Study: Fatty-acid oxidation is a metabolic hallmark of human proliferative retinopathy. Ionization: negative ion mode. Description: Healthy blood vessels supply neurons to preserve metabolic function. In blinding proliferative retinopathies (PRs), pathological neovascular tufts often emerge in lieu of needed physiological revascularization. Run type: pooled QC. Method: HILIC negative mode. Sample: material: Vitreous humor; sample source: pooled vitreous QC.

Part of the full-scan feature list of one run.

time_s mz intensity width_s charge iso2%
38 198.966 2.9e5 42 - -
39 100.934 1.1e6 4 - -
39 119.017 1.0e6 5 - -
39 89.024 1.3e6 1 - -
39 100.934 1.2e6 2 - -
40 246.940 7.1e5 41 - -
40 208.935 2.4e5 40 - -
40 215.005 2.8e5 50 - -
40 511.328 1.4e5 3 - -
40 110.993 2.8e5 2 - -
40 292.892 1.5e5 4 - -
41 141.001 1.8e5 3 - -
41 100.934 1.1e6 1 - -
41 261.057 2.7e5 42 - -
41 89.024 1.3e6 2 - -
43 119.017 1.0e6 2 - -
43 175.054 1.4e5 13 - -
43 173.958 9.7e5 61 - -
43 100.934 1.1e6 1 - -
43 110.993 3.3e5 6 - -
44 182.979 2.7e5 42 - -
44 212.095 1.4e5 14 - -
44 89.024 1.4e6 2 - -
45 100.934 1.3e6 2 - -
45 119.017 1.1e6 5 - -
45 345.014 3.2e5 42 - -
45 232.925 9.0e5 41 - -
45 96.977 1.4e5 4 - -
45 89.024 1.2e6 2 - -
45 160.912 2.7e5 67 - -
46 142.020 6.5e5 29 - -
46 209.074 2.2e5 47 - -
46 202.986 2.8e5 46 - -
46 215.033 1.8e5 32 - -
47 175.037 2.4e5 4 - -
47 156.991 1.5e5 41 - -
47 141.001 1.6e5 5 - -
47 232.979 2.9e5 54 - -
48 188.971 8.1e5 54 - -
48 201.989 3.9e5 47 - -
48 89.024 1.4e6 4 - -
48 175.037 3.0e5 1 - -
48 254.961 2.8e5 57 - -
48 141.001 1.5e5 1 - -
49 85.027 1.5e5 29 - -
49 175.036 3.1e5 14 - -
49 115.921 2.3e5 38 - -
49 257.070 2.1e5 38 - -
49 312.987 1.8e5 41 - -
50 141.001 1.7e5 3 - -
50 174.962 1.6e5 47 - -
51 156.944 2.6e5 38 - -
51 158.912 2.4e5 13 - -
52 110.993 2.9e5 9 - -
52 286.050 1.4e5 4 - -
52 187.973 1.3e6 58 - -
52 130.944 5.4e5 28 - -
52 365.110 2.9e5 46 - -
52 119.017 1.1e6 4 - -
52 253.021 1.3e6 58 - -
52 100.934 1.2e6 2 - -
52 299.063 8.1e5 45 1 -
52 257.046 4.6e5 75 - -
52 246.995 2.0e5 8 - -
52 212.058 1.8e5 11 - -
53 89.024 1.3e6 3 - -
53 233.924 1.7e5 31 - -
54 89.024 1.2e6 2 - -
54 212.061 2.9e5 2 - -
54 117.001 1.7e5 9 - -
55 155.947 3.9e5 58 - -
55 170.960 1.7e5 44 - -
55 141.001 1.7e5 7 - -
56 89.024 1.4e6 2 - -
57 695.316 1.3e6 3 1 9
57 86.000 3.7e5 10 - -
57 96.977 1.5e5 9 - -
57 383.120 2.1e5 28 - -
57 212.062 3.5e5 6 - -
57 205.160 3.3e5 53 - -
57 447.135 3.1e5 3 1 -
57 175.036 2.8e5 4 - -
58 169.963 2.8e5 43 - -
58 100.934 1.3e6 6 - -
58 165.041 1.5e6 7 - -
59 91.022 1.1e6 2 - -
59 242.176 2.5e5 16 - -
59 435.216 1.4e5 4 - -
59 314.078 2.8e5 3 - -
60 100.934 1.2e6 11 - -
60 315.075 2.5e5 3 - -
60 367.213 2.5e5 3 1 -
60 373.046 1.6e5 3 - -
60 298.047 1.4e5 3 - -
60 240.059 1.0e6 2 1 7
60 299.027 2.6e5 2 1 -
60 286.046 1.8e5 4 - -
60 417.323 1.5e5 2 - -
60 212.083 7.5e5 3 - -
60 297.047 6.5e5 3 - -
60 224.028 5.3e5 2 - -
60 445.281 1.8e5 1 1 -
60 141.001 1.5e5 14 - -
61 253.108 2.0e5 9 - -
61 357.192 1.9e5 7 - -
61 459.261 1.7e5 2 - -
61 327.182 1.5e5 3 - -
61 389.291 1.4e5 2 - -
61 289.073 1.6e5 9 - -
61 95.050 1.5e5 4 - -
61 185.082 3.9e5 12 - -
61 371.208 1.4e5 4 - -
61 208.069 7.7e5 49 - -
61 99.045 6.7e5 14 - -
61 299.117 5.6e5 51 - -
61 351.094 4.5e5 13 - -
61 113.061 4.3e5 14 - -
61 373.187 2.4e5 5 - -
61 267.091 2.1e5 41 - -
61 202.054 1.8e5 6 - -
61 397.136 1.8e5 3 - -
61 267.124 1.8e5 7 - -
61 255.124 1.4e5 4 - -
62 119.017 1.1e6 24 - -
62 414.254 1.7e5 3 - -
62 169.087 1.6e5 10 - -
62 97.066 2.6e5 13 - -
62 262.231 1.6e5 23 - -
62 332.546 1.4e5 6 - -
62 205.054 2.7e5 46 - -
62 259.155 1.6e5 7 - -
62 291.102 1.5e5 14 - -
62 271.086 9.2e5 62 1 -
62 527.345 7.9e5 6 1 -
62 299.150 2.7e5 13 - -
62 220.065 2.3e5 16 - -
62 192.070 2.2e5 26 - -
62 223.020 1.9e5 51 - -
62 497.335 1.4e5 3 - -
63 285.101 1.5e6 73 1 -
63 457.213 3.0e5 8 1 70
63 489.303 2.2e5 5 1 -
63 253.075 2.0e5 12 - -
63 445.200 1.5e5 8 - -
63 301.166 1.4e5 3 - -
63 89.024 1.3e6 5 - -
63 113.022 7.2e5 28 - -
63 471.193 4.1e5 8 1 -
63 511.350 3.7e5 5 1 -
63 329.161 3.1e5 12 - -
63 195.051 2.3e5 21 - -
63 201.026 2.0e5 12 - -
63 215.093 1.9e5 11 - -
63 179.056 1.7e5 2 - -
63 309.171 1.6e5 11 - -
63 390.255 1.6e5 10 - -
63 195.103 1.4e5 5 - -
63 271.166 1.0e6 10 - -
63 142.020 7.4e5 10 - -
63 241.108 2.7e5 12 - -
63 331.140 2.2e5 9 - -
63 139.077 2.2e5 11 - -
63 343.177 1.6e5 7 - -
64 317.161 3.2e5 11 - -
64 459.312 1.6e5 9 - -
64 514.325 6.9e5 7 1 -
64 487.306 6.4e5 6 1 -
64 175.037 2.9e5 6 - -
64 387.203 2.1e5 10 - -
64 525.344 1.8e5 4 - -
64 334.144 1.6e5 5 - -
64 343.140 1.5e5 7 - -
64 243.124 1.5e5 6 - -
64 473.218 9.5e5 12 - -
64 507.169 8.3e5 11 1 -
64 433.297 4.3e5 15 1 -
64 407.281 2.9e5 14 - -
64 416.270 2.9e5 17 - -
64 473.191 2.5e5 10 - -
64 494.302 1.9e5 8 - -
64 226.158 1.8e5 7 - -
64 313.130 1.5e5 7 - -
64 191.069 4.7e5 12 - -
64 111.045 2.0e5 14 - -
64 137.061 1.7e5 12 - -
64 293.176 1.5e5 15 - -
65 89.024 1.2e6 1 - -
65 155.072 5.1e5 13 - -
65 271.119 4.6e5 12 - -
65 194.053 3.3e5 30 - -
65 257.103 3.2e5 11 - -
65 239.092 2.8e5 9 - -
65 272.170 2.1e5 7 - -
65 174.059 1.9e5 22 - -
65 405.250 1.7e5 7 - -
65 331.177 1.6e5 11 - -
65 143.021 1.5e5 14 - -
65 371.172 1.4e5 7 - -
65 305.097 9.8e5 11 1 -
65 199.171 2.5e5 13 - -
65 171.139 2.0e5 17 - -
65 90.986 1.3e6 3 - -
65 474.222 2.5e5 10 - -
65 345.156 2.3e5 10 - -
65 453.226 2.1e5 9 - -
65 333.156 1.8e5 10 - -
65 367.265 1.8e5 6 - -
66 509.166 8.2e5 10 1 -
66 201.077 5.0e5 12 - -
66 315.145 2.2e5 10 - -
66 566.153 2.2e5 9 - -
66 225.173 1.4e5 4 - -
66 339.233 8.2e5 9 - -
66 86.000 6.3e5 23 - -
66 275.150 4.0e5 11 - -
66 273.134 2.6e5 11 - -
66 212.057 1.6e5 6 - -
66 151.051 1.3e6 2 - -
66 255.010 4.7e5 8 - -
66 287.114 3.4e5 11 - -
66 130.087 1.6e5 16 - -
66 451.179 1.5e5 6 - -
67 211.084 5.4e5 12 - -
67 194.057 3.8e5 57 - -
67 267.114 2.1e5 6 - -
67 568.150 2.1e5 7 - -
67 301.130 1.9e5 11 - -
67 340.237 1.8e5 8 - -
67 130.944 6.7e5 41 - -
67 239.033 5.2e5 10 - -
67 256.989 2.4e5 12 - -
67 159.066 1.7e5 11 - -
68 129.061 1.3e6 1 - -
68 450.176 4.9e5 9 - -
68 129.019 4.3e5 1 - -
68 451.214 3.2e5 9 - -
68 511.162 2.2e5 10 - -
69 145.014 1.4e6 2 - -
69 361.182 4.2e5 10 - -
69 225.008 1.6e5 8 - -
69 217.108 4.0e5 13 - -
69 212.062 2.7e5 8 - -
69 246.073 2.4e5 7 - -
69 129.019 8.0e5 1 - -
69 181.010 1.9e5 12 - -
69 156.042 1.6e5 10 - -
69 136.991 1.5e5 6 - -
70 112.052 1.2e6 1 - -
70 146.025 1.8e5 9 - -
70 297.135 1.7e5 10 - -
70 289.129 1.6e5 11 - -
70 178.044 1.6e5 2 - -
70 186.052 1.2e6 11 1 -
70 127.040 2.8e5 16 - -
70 511.329 1.8e5 6 - -
70 211.073 1.6e5 8 - -
70 100.934 1.1e6 2 - -
70 175.036 2.8e5 14 - -
70 168.042 3.1e5 11 - -
70 233.103 1.7e5 7 - -
71 199.109 2.4e5 11 - -
71 225.173 1.6e5 2 - -
71 231.088 1.4e5 4 - -
71 90.986 1.6e6 3 - -
71 129.019 1.6e6 2 - -
71 112.015 8.6e5 11 - -
71 87.009 4.3e5 16 - -
71 83.014 2.6e5 3 - -
71 127.051 1.6e5 1 - -
71 179.012 1.5e5 9 - -
71 164.978 4.1e5 8 - -
71 175.061 3.0e5 9 - -
71 194.989 2.1e5 8 - -
71 138.031 2.0e5 8 - -
71 123.020 1.8e5 6 - -
71 142.026 1.8e5 10 - -
71 97.029 1.7e5 14 - -
71 175.025 1.7e5 3 - -
72 116.072 1.9e5 21 - -
72 261.138 4.5e5 13 - -
72 169.018 2.6e5 51 - -
72 159.078 1.6e5 11 - -
72 149.001 8.1e5 10 - -
73 263.135 1.7e5 4 - -
73 130.064 5.4e5 4 - -
73 274.060 1.6e5 3 - -
73 100.934 1.3e6 2 - -
73 152.055 2.1e5 11 - -
74 83.014 2.6e5 3 - -
74 148.041 2.5e5 10 - -
74 113.061 1.4e5 2 - -
75 142.999 1.5e5 5 - -
75 83.014 3.1e5 1 - -
75 133.051 2.3e5 12 - -
75 149.082 2.2e5 10 - -
75 141.001 1.6e5 3 - -
75 143.035 2.6e5 7 - -
75 113.036 1.4e5 3 - -
75 132.996 1.4e5 4 - -
75 454.161 1.4e5 7 - -
76 111.009 5.4e5 12 - -
76 208.935 1.7e5 1 - -
76 115.921 2.4e5 13 - -
76 100.934 1.5e6 5 - -
76 197.068 1.1e6 12 - -
76 99.009 8.5e5 13 - -
76 71.014 5.8e5 6 - -
76 155.002 5.0e5 86 - -
76 453.157 4.4e5 11 - -
76 212.062 3.2e5 11 - -
76 211.065 3.1e5 39 - -
76 130.023 2.2e5 4 - -
76 101.934 2.0e5 13 - -
76 78.967 1.8e5 6 - -
76 117.019 1.7e5 11 - -
76 155.046 1.5e5 10 - -
76 233.030 1.4e5 8 - -
77 95.980 2.9e5 13 - -
77 217.073 2.6e5 13 - -
77 130.058 1.4e5 4 - -
77 115.004 6.1e5 12 - -
77 175.037 2.4e5 10 - -
77 112.047 1.6e5 3 - -
77 181.054 1.5e5 8 - -
77 128.055 5.4e5 8 - -
77 151.059 5.3e5 9 - -
77 173.009 4.6e5 8 - -
77 115.040 2.5e5 26 - -
78 121.051 7.7e5 2 - -
78 110.993 4.6e5 8 - -
78 113.055 1.1e6 6 - -
78 173.046 1.6e5 10 - -
78 101.024 1.3e6 4 - -
78 78.967 1.9e5 2 - -
79 100.934 1.5e6 1 - -
79 207.087 1.1e6 13 1 -
79 130.064 8.4e5 8 - -
79 161.046 8.2e5 6 1 -
79 247.041 7.6e5 65 - -
79 267.108 6.2e5 14 1 -
79 249.038 3.2e5 18 - -
79 103.040 1.9e5 9 - -
79 176.976 1.7e5 4 - -
79 142.999 1.7e5 5 - -
79 132.996 1.4e5 6 - -
79 147.066 1.4e5 10 - -
79 71.014 6.9e5 2 - -
79 175.051 2.5e5 6 - -
79 110.000 1.8e5 10 - -
79 96.977 2.3e5 11 - -
79 212.058 1.8e5 9 - -
79 163.054 1.7e5 2 - -
80 128.055 5.5e5 4 1 -
80 110.993 5.2e5 7 - -
80 206.039 1.9e5 9 - -
80 87.045 1.7e5 2 - -
80 109.996 8.0e5 15 - -
80 71.014 7.5e5 1 1 -
80 267.054 1.8e5 9 - -
80 75.009 1.3e6 4 - -
80 168.963 1.0e6 17 - -
80 135.066 7.2e5 12 - -
80 173.009 4.2e5 3 - -
80 163.007 3.9e5 3 - -
80 124.012 1.6e5 10 - -
80 125.036 5.3e5 22 - -
80 91.985 1.6e5 13 - -
81 78.967 2.0e5 3 - -
81 83.014 3.5e5 3 - -
81 143.035 2.9e5 6 - -
81 77.970 2.6e5 14 - -
81 212.092 1.7e5 6 - -
81 119.017 1.1e6 4 - -
81 283.051 3.1e5 12 - -
81 175.051 2.7e5 7 - -
81 105.019 1.9e5 20 - -
81 178.087 1.9e5 28 - -
81 111.001 1.4e5 11 - -
81 129.031 6.4e5 6 - -
81 227.067 2.5e5 11 - -
81 174.041 2.1e5 12 - -
82 177.040 1.3e6 13 - -
82 202.072 3.4e5 12 - -
82 181.018 2.3e5 14 - -
82 71.014 8.7e5 5 - -
82 78.967 1.6e5 4 - -
82 325.114 1.6e5 1 - -
82 281.055 7.9e5 12 - -
83 113.055 1.4e6 5 1 -
83 193.072 3.7e5 12 - -
83 221.067 2.7e5 13 - -
83 195.088 1.8e5 12 - -
83 511.328 1.7e5 7 - -
83 115.921 2.0e5 6 - -
83 353.128 5.5e5 17 - -
83 113.049 3.6e5 13 - -
83 224.032 3.4e5 17 - -
83 145.051 2.2e5 14 - -
84 308.074 2.2e5 11 - -
84 96.977 1.4e5 2 - -
